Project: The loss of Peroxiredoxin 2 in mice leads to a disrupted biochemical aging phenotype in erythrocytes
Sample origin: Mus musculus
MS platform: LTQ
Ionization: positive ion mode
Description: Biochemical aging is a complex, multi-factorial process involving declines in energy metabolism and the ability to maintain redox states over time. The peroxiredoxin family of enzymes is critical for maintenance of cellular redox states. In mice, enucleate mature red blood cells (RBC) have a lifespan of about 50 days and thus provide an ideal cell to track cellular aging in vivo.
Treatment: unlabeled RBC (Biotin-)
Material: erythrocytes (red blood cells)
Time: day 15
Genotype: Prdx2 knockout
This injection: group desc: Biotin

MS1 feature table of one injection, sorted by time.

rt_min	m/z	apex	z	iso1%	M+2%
2.21	309.1	9.4e3	-	-	-
2.21	316.0	8.6e3	-	-	-
2.21	232.1	3.5e4	-	-	-
2.21	425.9	1.6e4	-	-	-
2.21	343.8	1.3e4	-	-	-
2.21	318.1	1.1e4	-	-	-
2.21	369.3	1.0e4	-	-	-
2.21	294.1	1.0e4	-	-	-
2.21	310.1	9.7e3	-	-	-
2.21	314.0	9.1e3	-	-	-
2.21	519.9	8.2e3	-	-	-
2.22	417.4	3.4e4	-	-	-
2.22	312.1	1.3e4	-	-	-
2.22	520.8	9.1e3	1	45	-
2.22	355.2	8.3e3	-	-	-
2.22	307.7	7.5e3	-	-	-
2.23	603.8	2.9e4	-	-	-
2.23	269.1	1.1e4	-	-	-
2.23	322.3	1.1e4	-	-	-
2.23	394.4	4.7e4	-	-	-
2.23	208.1	3.7e4	-	-	-
2.25	256.1	6.3e4	1	24	-
2.25	261.1	1.0e4	-	-	-
2.26	445.0	3.0e4	1	28	-
2.26	410.7	2.0e4	-	-	-
2.27	275.1	4.1e4	1	14	-
2.27	253.1	1.2e4	-	-	-
2.27	289.0	1.2e4	-	-	-
2.27	164.0	3.9e4	-	-	-
2.27	284.1	2.7e4	-	-	-
2.27	283.1	1.2e4	-	-	-
2.29	244.1	2.2e4	-	-	-
2.30	239.2	1.7e4	-	-	-
2.31	412.0	1.4e4	-	-	-
2.32	300.2	2.5e4	-	-	-
2.33	445.1	3.4e4	-	-	-
2.33	246.1	1.9e4	-	-	-
2.35	394.4	6.8e4	-	-	-
2.37	224.0	2.1e4	-	-	-
2.37	410.1	1.4e4	-	-	-
2.37	383.3	8.6e3	-	-	-
2.38	124.1	6.8e4	-	-	-
2.38	158.2	1.4e4	-	-	-
2.38	805.5	1.0e4	-	-	-
2.38	237.1	7.9e3	-	-	-
2.38	121.2	3.5e4	-	-	-
2.38	260.0	1.6e4	-	-	-
2.38	113.2	9.5e3	-	-	-
2.39	328.1	1.2e4	-	-	-
2.41	533.1	9.0e3	1	37	-
2.42	386.1	8.6e3	-	-	-
2.44	295.1	1.2e4	-	-	-
2.46	468.1	5.2e4	1	23	12
2.47	416.2	1.8e4	-	-	-
2.48	409.1	1.1e4	-	-	-
2.48	275.1	1.0e4	-	-	-
2.48	507.7	8.0e3	1	22	-
2.49	261.1	2.0e4	-	-	-
2.49	189.1	1.4e4	-	-	-
2.49	305.1	1.2e4	1	33	-
2.49	242.1	1.1e4	-	-	-
2.49	264.1	8.0e3	-	-	-
2.49	805.9	7.5e3	-	-	-
2.49	206.1	3.9e4	-	-	-
2.49	188.0	3.9e4	-	-	-
2.49	184.1	2.1e4	-	-	-
2.49	297.2	1.3e4	-	-	-
2.49	286.1	7.8e3	-	-	-
2.50	319.1	2.6e4	1	24	15
2.50	299.2	1.2e4	-	-	-
2.50	811.0	9.4e3	-	-	-
2.51	328.1	2.6e4	-	-	-
2.51	329.1	1.6e4	-	-	-
2.51	160.1	1.5e4	-	-	-
2.53	226.2	1.1e4	-	-	-
2.54	474.1	1.1e4	1	47	-
2.55	225.1	2.2e4	-	-	-
2.55	190.1	2.2e4	-	-	-
2.56	441.9	8.8e3	-	-	-
2.57	227.2	4.2e4	-	-	-
2.57	228.1	2.4e4	-	-	-
2.57	258.0	1.4e4	-	-	-
2.57	346.2	8.8e3	-	-	-
2.57	198.0	6.8e4	-	-	-
2.57	179.1	2.4e4	-	-	-
2.57	284.1	2.4e4	-	-	-
2.57	219.1	2.2e4	-	-	-
2.57	214.1	1.7e4	-	-	-
2.59	162.1	1.8e4	-	-	-
2.59	221.1	1.6e4	-	-	-
2.59	805.0	7.9e3	-	-	-
2.60	192.1	4.3e4	-	-	-
2.60	359.0	4.0e4	-	-	-
2.60	360.0	2.2e4	1	28	13
2.60	584.8	2.0e4	1	59	-
2.60	285.1	1.7e4	-	-	-
2.60	229.0	1.6e4	-	-	-
2.60	193.1	1.4e4	-	-	-
2.60	372.2	1.2e4	1	25	-
2.60	357.9	1.2e4	-	-	-
2.60	304.1	1.0e4	-	-	-
2.60	277.1	9.6e3	-	-	-
2.60	583.8	8.2e3	-	-	-
2.60	299.9	2.7e4	-	-	-
2.60	374.2	1.2e4	-	-	-
2.60	805.5	9.5e3	-	-	-
2.60	352.2	9.2e3	-	-	-
2.60	352.9	8.7e3	-	-	-
2.60	243.1	7.8e3	-	-	-
2.60	376.0	7.8e3	-	-	-
2.60	311.1	7.5e3	-	-	-
2.61	318.4	1.9e4	-	-	-
2.61	375.2	1.1e4	-	-	-
2.61	432.3	1.1e4	-	-	-
2.61	353.2	8.0e3	-	-	-
2.62	458.2	6.3e4	-	-	-
2.62	223.1	5.5e4	-	-	-
2.62	575.0	4.2e4	-	-	-
2.62	316.0	4.1e4	1	31	-
2.62	615.0	3.6e4	-	-	-
2.62	438.5	2.8e4	-	-	-
2.62	608.0	2.6e4	-	-	-
2.62	220.1	1.6e4	-	-	-
2.62	303.0	1.4e4	-	-	-
2.62	618.9	1.4e4	-	-	-
2.62	601.9	1.3e4	1	50	-
2.62	617.3	1.2e4	1	34	-
2.62	479.6	9.1e3	-	-	-
2.62	604.5	8.9e3	-	-	-
2.62	476.3	8.8e3	-	-	-
2.62	425.1	8.7e3	-	-	-
2.62	320.9	7.4e3	-	-	-
2.62	574.3	6.0e4	-	-	-
2.62	384.1	5.9e4	-	-	-
2.62	622.8	5.5e4	-	-	-
2.62	591.0	5.4e4	1	42	-
2.62	244.0	5.1e4	-	-	-
2.62	206.3	4.8e4	-	-	-
2.62	608.9	3.6e4	1	22	-
2.62	774.5	3.3e4	1	31	-
2.62	453.1	3.2e4	1	27	24
2.62	607.0	3.2e4	-	-	-
2.62	422.1	3.1e4	-	-	-
2.62	423.1	2.3e4	-	-	-
2.62	407.3	2.2e4	-	-	-
2.62	319.0	2.2e4	-	-	-
2.62	300.9	2.1e4	-	-	-
2.62	230.1	2.0e4	-	-	-
2.62	433.1	2.0e4	1	27	-
2.62	413.0	1.9e4	-	-	-
2.62	354.3	1.7e4	-	-	-
2.62	573.5	1.7e4	-	-	-
2.62	628.1	1.6e4	1	31	-
2.62	408.7	1.5e4	-	-	-
2.62	605.3	1.4e4	-	-	-
2.62	406.1	1.4e4	-	-	-
2.62	611.0	1.2e4	-	-	-
2.62	424.1	1.1e4	-	-	-
2.62	420.2	1.1e4	-	-	-
2.62	460.1	7.9e3	-	-	-
2.62	687.9	7.8e3	1	48	-
2.63	367.1	4.5e4	-	-	-
2.63	245.0	3.8e4	-	-	-
2.63	431.2	2.0e4	-	-	-
2.63	286.2	1.5e4	-	-	-
2.63	452.1	1.4e4	-	-	-
2.63	273.0	1.4e4	-	-	-
2.63	274.1	1.4e4	-	-	-
2.63	435.1	1.3e4	-	-	-
2.63	439.2	9.2e3	-	-	-
2.63	568.1	9.0e3	-	-	-
2.63	288.0	8.2e3	-	-	-
2.63	421.3	8.2e3	-	-	-
2.63	366.1	8.0e3	-	-	-
2.64	411.7	3.6e4	-	-	-
2.64	183.1	3.3e4	-	-	-
2.64	301.9	2.8e4	-	-	-
2.64	600.7	2.1e4	1	57	-
2.64	459.1	1.4e4	-	-	-
2.64	596.5	1.2e4	-	-	-
2.64	293.2	8.5e3	-	-	-
2.64	216.1	1.8e4	-	-	-
2.64	250.1	1.0e4	-	-	-
2.64	305.1	7.8e3	-	-	-
2.65	141.2	1.0e4	-	-	-
2.65	140.2	8.9e3	-	-	-
2.66	195.1	5.2e4	-	-	-
2.66	174.1	3.3e4	-	-	-
2.66	192.1	1.5e4	-	-	-
2.67	160.1	1.5e4	-	-	-
2.67	199.0	5.1e4	-	-	-
2.67	268.1	2.0e4	-	-	-
2.67	101.3	1.1e4	-	-	-
2.67	810.9	7.7e3	-	-	-
2.69	165.0	2.5e4	-	-	-
2.69	333.2	1.5e4	-	-	-
2.69	418.4	1.2e4	-	-	-
2.69	247.1	7.7e3	-	-	-
2.69	121.2	2.6e4	-	-	-
2.69	205.0	2.6e4	-	-	-
